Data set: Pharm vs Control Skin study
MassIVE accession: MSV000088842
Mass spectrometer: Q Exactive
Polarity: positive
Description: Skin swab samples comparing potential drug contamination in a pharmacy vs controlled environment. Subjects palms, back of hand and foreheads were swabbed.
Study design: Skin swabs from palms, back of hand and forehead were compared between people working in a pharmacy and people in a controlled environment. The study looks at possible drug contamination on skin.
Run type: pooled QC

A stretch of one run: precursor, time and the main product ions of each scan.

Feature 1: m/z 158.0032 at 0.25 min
125.0028/1000
106.9922/866
97.0078/422
78.9973/149
148.0181/55
158.0031/52
116.9718/42
111.9681/34
113.0596/32
130.0079/32
90.0911/31

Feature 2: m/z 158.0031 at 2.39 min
125.0027/1000
106.9920/771
97.0078/375
78.9973/136

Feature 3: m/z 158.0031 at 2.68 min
125.0027/1000
106.9920/792
97.0077/402
78.9971/116
130.0078/59
148.0180/53
158.0039/41

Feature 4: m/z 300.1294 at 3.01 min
103.0390/1000
61.0290/234
78.1217/153
78.1176/105
97.7368/77
93.7994/73
61.7406/64
77.1913/64
74.6747/62
65.5761/62
65.5031/60
57.0432/58
67.8071/56
71.4922/51
69.6392/50

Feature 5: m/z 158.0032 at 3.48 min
125.0027/1000
106.9921/699
97.0077/378
78.9973/121
148.0193/69
130.0080/56
117.0927/31

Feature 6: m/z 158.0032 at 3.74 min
125.0027/1000
106.9921/770
97.0077/368
78.9973/210
148.0181/64
130.0075/44
141.8347/41
144.1657/31

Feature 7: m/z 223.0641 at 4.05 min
223.0644/1000
123.0807/455
149.0228/392
164.1142/318
106.8727/308
79.9392/260

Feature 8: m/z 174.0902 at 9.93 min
174.0901/1000
92.0370/489
133.0635/383
78.0456/108
65.0264/108
111.0552/56
74.9713/48
109.0678/46
90.0526/43
62.0546/40
60.9550/37

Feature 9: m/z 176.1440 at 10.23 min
176.1436/1000
153.9371/273
152.9387/162
135.9264/130
84.9599/117
151.9385/81
113.9639/74
133.9276/65
141.9587/63
134.9289/58
92.9005/57
139.9887/36
159.9695/33
116.9724/32
153.9586/30
94.8995/28
93.9013/25
148.1123/23
120.9803/23
171.9473/21
125.9641/20
56.9654/20
102.9698/18
143.9965/18

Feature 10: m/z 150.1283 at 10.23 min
150.1279/1000
67.9353/872
126.9721/832
140.9514/540
144.9827/258
105.9631/219
146.9746/179
128.9514/114
51.9406/111
85.9455/101
128.9639/89
118.9433/78
122.0967/71
68.9432/61
103.9561/59
131.9511/56
119.9510/52
